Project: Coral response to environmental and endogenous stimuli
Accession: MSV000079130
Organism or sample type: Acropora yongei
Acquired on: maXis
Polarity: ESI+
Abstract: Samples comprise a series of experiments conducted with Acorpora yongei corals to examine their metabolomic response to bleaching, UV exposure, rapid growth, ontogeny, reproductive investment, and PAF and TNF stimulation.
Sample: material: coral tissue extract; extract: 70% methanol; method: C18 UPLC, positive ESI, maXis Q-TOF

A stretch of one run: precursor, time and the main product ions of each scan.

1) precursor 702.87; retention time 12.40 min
# STRONG (>30%)
226.95,362.93
# MEDIUM (5-30%)
90.98,158.96,227.95,294.94,430.92
# WEAK (<5%)
161.02,216.93,498.90

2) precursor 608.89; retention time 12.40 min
# STRONG (>30%)
200.95
# MEDIUM (5-30%)
123.05,129.99,135.00,136.00,158.96,226.95,243.93,249.14,263.15,265.96,298.93,309.98,313.13,336.93,340.90,457.39,539.31,605.30,606.44
# WEAK (<5%)
197.98,257.03,268.96,269.94,322.98,434.90,574.84,607.35

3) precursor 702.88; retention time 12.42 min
# STRONG (>30%)
226.95
# MEDIUM (5-30%)
158.96,294.94,362.92,430.91
# WEAK (<5%)
130.89,200.95,203.07,227.95,228.95,229.68,275.16,276.94,364.94,432.90,606.16,700.60

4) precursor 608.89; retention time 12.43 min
# STRONG (>30%)
200.95,226.95,265.96,336.93
# MEDIUM (5-30%)
135.00,158.96,199.97,202.96,226.98,227.95,266.97,268.94,270.98,325.06,362.92,378.91,402.94,404.92,405.91,406.17,430.91,447.88,472.91,511.92,537.90,540.89,580.92,589.45

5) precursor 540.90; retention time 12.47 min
# STRONG (>30%)
200.90,242.88,282.20
# MEDIUM (5-30%)
121.03,129.95,133.95,134.97,158.92,183.05,193.04,201.90,226.89,244.88,265.04,265.89,270.91,300.23,310.84,339.94,358.98,381.77,403.99,430.72,520.42,535.19,540.98,541.19,541.24

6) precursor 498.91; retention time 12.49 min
# STRONG (>30%)
158.92,226.89
# MEDIUM (5-30%)
159.93,496.17,496.72
# WEAK (<5%)
90.95,156.10,161.94,162.89,164.03,216.86,222.12,226.28,227.89,229.49,230.49,237.05,311.04,313.03,320.83,344.76,367.80,372.38,377.90,496.43,499.21

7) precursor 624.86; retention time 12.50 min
# STRONG (>30%)
158.92,226.89
# MEDIUM (5-30%)
123.01,148.90,200.90,206.85,216.87,217.87,218.87,243.88,297.08,298.83,301.14,302.85,336.83,336.86,351.10,352.80,368.82,404.78,404.81,434.76,455.09,557.23,570.78,621.26,623.20,625.15

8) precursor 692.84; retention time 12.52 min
# STRONG (>30%)
158.95,216.90,226.93,362.89
# MEDIUM (5-30%)
120.97,129.97,200.93,217.11,218.90,270.96,276.11,285.15,285.90,310.88,338.01,338.23,352.87,354.86,430.86,447.88,472.87,482.79,502.82,638.83,660.77,689.38,689.46,690.11

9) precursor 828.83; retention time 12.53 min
# STRONG (>30%)
158.95,216.90,226.93,352.87,362.89,420.84,430.86
# MEDIUM (5-30%)
123.01,129.98,164.13,197.10,200.93,270.95,283.94,294.91,333.14,352.97,354.88,363.90,422.84,431.89,540.84,542.85,556.81,676.81,679.03,767.73,796.80

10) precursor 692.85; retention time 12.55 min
# STRONG (>30%)
158.97,200.95,216.92,226.95,352.90
# MEDIUM (5-30%)
218.92,229.16,242.92,270.97,309.27,336.92,362.93,366.91,378.91,403.29,408.88,409.30,420.89,421.91,423.88,430.92,472.91,540.88,570.84,610.88,638.86,684.78,690.52

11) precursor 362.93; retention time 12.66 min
# STRONG (>30%)
90.98,158.96,363.24
# MEDIUM (5-30%)
123.12,157.30,158.07,159.55,226.95,230.06,232.06,235.15,240.05,243.05,253.15,350.13,362.91
# WEAK (<5%)
229.32,241.73,358.79,360.61

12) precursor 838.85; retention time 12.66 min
# STRONG (>30%)
226.95,362.92,430.91,498.90
# MEDIUM (5-30%)
116.66,158.96,228.00,228.96,294.94,295.95,362.69,363.93,368.87,395.14,431.91,432.91,434.89,499.89,500.92,566.88,567.91,568.88,588.09,625.87,634.87,835.56
# WEAK (<5%)
219.70,385.18

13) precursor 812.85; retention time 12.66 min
# STRONG (>30%)
150.13,404.91,540.89
# MEDIUM (5-30%)
96.92,148.88,151.13,152.35,158.96,200.95,226.95,265.96,270.97,361.16,362.92,400.84,401.93,430.91,432.91,469.93,472.90,474.94,475.94,498.90,542.93,608.87,676.86,810.67,812.84

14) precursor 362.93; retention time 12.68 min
# STRONG (>30%)
158.96
# MEDIUM (5-30%)
90.98,91.99,123.08,159.52,160.97,161.36,167.99,226.95,227.95,230.06,240.07,242.05,261.13,295.07,300.88,311.35,361.19,362.54,363.24,363.30

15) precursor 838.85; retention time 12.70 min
# STRONG (>30%)
226.95,362.92,430.91,498.90
# MEDIUM (5-30%)
158.96,175.96,216.92,226.99,227.95,229.64,294.94,298.18,361.61,404.93,431.92,432.91,434.06,448.09,489.78,499.90,499.98,501.90,566.88,566.92,634.86,640.92,702.85,770.89

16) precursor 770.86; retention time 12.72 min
# STRONG (>30%)
226.95,362.92,430.91
# MEDIUM (5-30%)
158.96,228.95,294.94,431.91,498.90,634.88,702.86
# WEAK (<5%)
56.58,159.97,227.95,265.96,295.94,363.93,502.88,566.89,723.80

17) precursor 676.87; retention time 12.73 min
# STRONG (>30%)
200.95,226.95,270.98,336.92,404.91,472.90
# MEDIUM (5-30%)
158.97,213.11,265.96,268.93,294.94,309.20,328.15,338.92,362.95,363.94,405.91,406.95,413.29,446.99,469.92,511.93,530.85,566.90,583.86,605.90,606.39,610.85

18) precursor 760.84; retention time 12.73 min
# STRONG (>30%)
216.92,226.95,352.90,362.93,472.89
# MEDIUM (5-30%)
135.00,150.98,158.96,201.95,215.03,227.96,268.94,276.11,286.91,298.00,336.93,345.93,350.99,355.07,401.93,404.94,420.89,430.91,614.85,623.50,676.85,706.85,760.62

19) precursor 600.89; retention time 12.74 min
# STRONG (>30%)
158.96,226.95
# MEDIUM (5-30%)
185.62,189.05,197.98,200.95,210.10,216.06,227.95,229.00,230.92,241.14,245.95,257.08,259.13,270.97,301.01,326.90,363.92,366.89,371.15,398.24,430.90,434.90,451.21,473.32,543.41,598.49

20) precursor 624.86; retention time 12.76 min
# STRONG (>30%)
200.95,226.95
# MEDIUM (5-30%)
73.82,129.98,150.98,158.96,207.51,216.92,218.91,242.94,265.96,268.93,271.97,283.93,294.94,298.91,352.90,362.93,366.91,404.92,430.90,491.19,498.89,560.86,621.45,622.33,622.95,624.56

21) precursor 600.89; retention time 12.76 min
# STRONG (>30%)
226.95,362.93
# MEDIUM (5-30%)
158.97,191.03,200.95,240.14,260.90,271.99,277.19,280.11,294.94,323.15,363.93,382.99,394.88,396.88,397.22,430.92,432.93,434.99,495.89,498.90,534.13,561.20,571.87,598.26,598.38,599.36

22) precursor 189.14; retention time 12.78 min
# STRONG (>30%)
134.10,149.12
# MEDIUM (5-30%)
108.90,119.08,120.06,132.09,133.07,135.10,145.08,147.30,148.11,153.08,159.08,159.10,160.11,171.09,172.12,174.12,189.14

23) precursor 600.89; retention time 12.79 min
# STRONG (>30%)
226.95,362.93
# MEDIUM (5-30%)
135.23,158.97,226.84,242.93,259.93,263.15,265.96,270.97,294.94,313.17,326.91,327.95,336.93,395.21,397.23,420.88,430.92,431.91,472.89,474.88,486.15,498.90,505.29,536.87,564.82,601.28

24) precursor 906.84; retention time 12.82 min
# STRONG (>30%)
226.95,362.93,430.92,498.90
# MEDIUM (5-30%)
150.12,158.96,227.96,242.92,294.95,296.93,363.94,411.09,432.93,499.90,527.30,533.38,538.01,566.89,567.91,632.12,634.89,635.89,652.92,674.83,682.89,702.86,770.85,838.83

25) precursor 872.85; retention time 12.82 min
# STRONG (>30%)
226.95
# MEDIUM (5-30%)
153.06,158.97,227.96,310.90,315.57,362.93,381.31,392.93,406.98,430.92,469.91,531.86,534.20,566.89,605.90,676.82,679.96,697.84,704.99,716.81,734.82,770.87,771.82,772.86,802.82,815.91,838.84

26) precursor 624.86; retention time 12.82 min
# STRONG (>30%)
216.92,226.95
# MEDIUM (5-30%)
158.96,167.07,189.01,198.05,200.96,218.94,230.93,234.89,243.95,255.13,263.13,270.98,284.97,294.94,311.31,336.92,336.95,353.94,355.15,400.07,442.90,453.21,466.58,474.88,584.08,622.40

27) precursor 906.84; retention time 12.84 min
# STRONG (>30%)
226.95,362.92,430.91,498.90,566.89
# MEDIUM (5-30%)
158.96,227.96,228.95,229.59,265.96,294.94,363.93,371.78,378.94,401.94,430.76,431.91,432.92,469.95,501.87,634.87,635.90,636.95,672.81,679.42,688.31,702.87,788.65

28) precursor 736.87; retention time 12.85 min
# STRONG (>30%)
226.95
# MEDIUM (5-30%)
158.96,230.93,246.92,294.94,305.21,325.06,326.06,326.89,362.92,369.04,375.94,381.30,382.33,430.92,431.93,437.89,440.31,462.86,494.13,498.92,499.90,566.90,567.89,634.86,661.52,702.87,703.87

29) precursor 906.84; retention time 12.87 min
# STRONG (>30%)
158.97,226.95,362.93,430.91,498.90,566.89
# MEDIUM (5-30%)
135.00,294.93,364.96,406.97,431.91,432.91,448.95,499.90,500.23,506.36,561.11,567.88,592.83,634.88,635.86,643.84,702.87,703.87,706.85,838.84,864.82,906.87

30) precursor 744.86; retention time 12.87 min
# STRONG (>30%)
226.95,336.93,404.91,472.90
# MEDIUM (5-30%)
158.97,200.95,216.93,227.95,228.95,249.16,265.96,270.98,294.95,362.92,401.94,405.91,431.92,469.18,469.93,474.94,475.97,498.89,540.89,542.92,578.88,582.89,608.87,744.60

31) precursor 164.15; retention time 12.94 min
# STRONG (>30%)
120.08,134.10,135.10
# MEDIUM (5-30%)
95.07,104.05,106.06,107.08,117.06,121.07,121.09,121.98,122.09,132.08,136.11,137.11,137.26,137.66,146.10,148.11,149.12,150.12,164.14
# WEAK (<5%)
95.18,134.39,138.68,148.66

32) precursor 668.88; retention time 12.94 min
# STRONG (>30%)
158.96,226.95,362.93,430.92,498.90
# MEDIUM (5-30%)
157.17,158.98,176.07,200.95,243.94,259.92,310.91,336.92,363.92,432.92,436.46,462.90,465.20,469.07,485.01,499.90,540.90,566.88,603.33,603.42,635.86,639.86,666.64

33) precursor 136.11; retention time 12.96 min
# STRONG (>30%)
121.09,136.11
# MEDIUM (5-30%)
91.05,106.06,118.06,120.08,122.09,134.10
# WEAK (<5%)
92.05,93.06,94.06,95.08,104.05,104.06,105.06,107.07,109.09,117.05,121.12,122.83,124.08,132.08,132.15,134.07

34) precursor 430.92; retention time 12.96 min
# STRONG (>30%)
158.96,226.95
# MEDIUM (5-30%)
90.98,159.99,161.05,235.09,296.12,431.30
# WEAK (<5%)
91.98,159.97,161.18,161.97,162.03,209.08,259.13,360.13,361.06,393.22

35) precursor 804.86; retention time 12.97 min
# STRONG (>30%)
158.96,226.95,362.92
# MEDIUM (5-30%)
151.13,200.95,265.95,270.98,337.93,383.17,394.92,413.23,419.17,430.91,446.89,463.89,466.90,498.90,530.88,531.19,532.85,567.88,601.98,607.78,634.85,657.79,665.47,689.33,770.85

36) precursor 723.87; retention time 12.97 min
# STRONG (>30%)
226.95,362.93
# MEDIUM (5-30%)
150.13,231.26,270.98,294.93,307.19,311.92,331.19,335.13,381.29,430.91,434.88,454.96,463.88,499.89,500.89,500.97,502.89,514.86,516.94,518.97,540.90,557.13,608.87,643.81,676.87,685.43

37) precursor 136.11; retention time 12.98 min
# STRONG (>30%)
106.07,120.08,121.09,136.11
# MEDIUM (5-30%)
91.05,94.07,103.06,107.07,108.09,118.06,119.06,122.09,125.08,133.09,134.10
# WEAK (<5%)
105.95,123.09,124.08

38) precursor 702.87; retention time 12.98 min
# STRONG (>30%)
226.95,362.93
# MEDIUM (5-30%)
158.96,294.94,363.94,430.91
# WEAK (<5%)
200.95,227.96

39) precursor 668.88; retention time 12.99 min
# STRONG (>30%)
158.97,226.95,362.92,430.91
# MEDIUM (5-30%)
135.00,175.04,216.92,243.93,267.12,268.96,270.98,312.30,355.07,363.93,365.88,369.21,375.08,375.26,394.88,431.92,466.87,498.90,557.82,566.90,634.88,665.45,665.56,668.61

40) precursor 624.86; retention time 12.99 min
# STRONG (>30%)
226.95
# MEDIUM (5-30%)
132.99,135.01,158.96,200.95,208.95,216.92,217.08,217.12,235.16,242.96,270.97,295.02,330.23,336.93,352.91,353.85,355.16,362.93,367.91,371.17,376.87,404.91,424.91,434.90,487.12,613.83,624.55

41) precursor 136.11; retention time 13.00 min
# STRONG (>30%)
120.08,121.09
# MEDIUM (5-30%)
104.05,106.07,119.08,122.09,134.10,136.11
# WEAK (<5%)
48.09,91.06,92.05,93.06,94.07,103.06,107.07,108.07,108.81,109.08,118.06,136.07

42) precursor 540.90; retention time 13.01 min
# STRONG (>30%)
200.95
# MEDIUM (5-30%)
121.10,129.99,135.00,151.97,158.97,174.95,197.97,201.96,202.95,203.49,207.13,216.93,226.95,243.94,244.14,268.95,281.15,310.92,336.93,338.91,338.93,393.11,438.73,495.45,514.82,537.32,541.24

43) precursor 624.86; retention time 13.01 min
# STRONG (>30%)
200.95,216.92,226.95,352.90
# MEDIUM (5-30%)
158.97,216.95,230.94,241.20,270.97,285.10,291.16,294.94,296.95,311.29,336.93,340.36,362.93,406.96,423.15,430.90,474.88,481.13,502.88,540.88,555.36,573.86,623.29,624.66

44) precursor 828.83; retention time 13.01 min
# STRONG (>30%)
226.95,362.93,420.89
# MEDIUM (5-30%)
158.96,200.95,216.93,235.12,244.95,265.96,270.98,336.93,352.90,363.92,406.96,418.89,430.91,465.23,472.93,498.90,540.89,627.44,631.15,660.83,676.87,693.86,736.81,770.87,774.83

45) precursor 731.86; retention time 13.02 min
# STRONG (>30%)
158.97,226.95,352.90
# MEDIUM (5-30%)
94.98,200.96,216.94,218.92,286.00,312.05,366.91,391.90,412.24,421.08,430.92,475.41,482.99,483.74,488.87,506.87,528.95,556.87,624.84,654.94,665.59,689.85,716.77,729.58,731.52

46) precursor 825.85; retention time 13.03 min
# STRONG (>30%)
226.95,420.89,430.91
# MEDIUM (5-30%)
135.05,158.96,338.94,362.93,404.92,419.16,447.92,472.91,482.92,486.83,498.89,556.85,557.91,560.35,566.89,621.44,624.85,626.85,676.88,689.93,702.85,713.76,741.11,770.86,812.82

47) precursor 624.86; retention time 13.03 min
# STRONG (>30%)
158.97,216.92,226.95
# MEDIUM (5-30%)
199.04,200.95,217.08,230.93,242.94,265.10,265.20,270.98,276.93,283.01,298.92,336.93,351.02,352.89,354.90,361.28,362.93,366.90,366.94,381.17,389.31,416.86,434.95,570.86,622.43

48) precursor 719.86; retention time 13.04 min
# STRONG (>30%)
158.96,226.95,243.94,362.93
# MEDIUM (5-30%)
129.99,176.93,200.95,242.92,268.94,294.94,309.99,311.93,336.92,379.18,394.90,398.89,404.91,420.90,422.88,430.92,446.91,472.91,488.87,503.87,582.88,648.03,676.87,686.44

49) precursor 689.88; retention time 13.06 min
# STRONG (>30%)
226.95,420.89,472.91
# MEDIUM (5-30%)
135.00,158.96,200.96,216.92,228.96,284.91,294.94,325.13,352.90,362.93,404.91,416.85,421.90,430.91,431.91,473.01,479.19,488.88,540.90,543.88,608.88,676.86,686.45,686.96,687.66

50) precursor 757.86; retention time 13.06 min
# STRONG (>30%)
158.96,226.95,430.91,608.86
# MEDIUM (5-30%)
106.95,134.91,294.94,336.92,362.93,414.95,420.90,421.25,431.09,487.89,493.34,500.91,502.88,540.89,543.52,556.86,566.89,621.90,634.88,694.83,702.86,705.39,735.84,744.87

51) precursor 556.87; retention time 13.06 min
# STRONG (>30%)
200.95,226.95
# MEDIUM (5-30%)
135.00,139.07,158.97,159.96,162.94,200.49,201.07,216.92,217.93,218.92,230.93,239.12,258.89,278.90,298.91,323.17,336.93,352.89,366.90,366.94,434.88,435.89,492.32,502.87,517.14,554.28
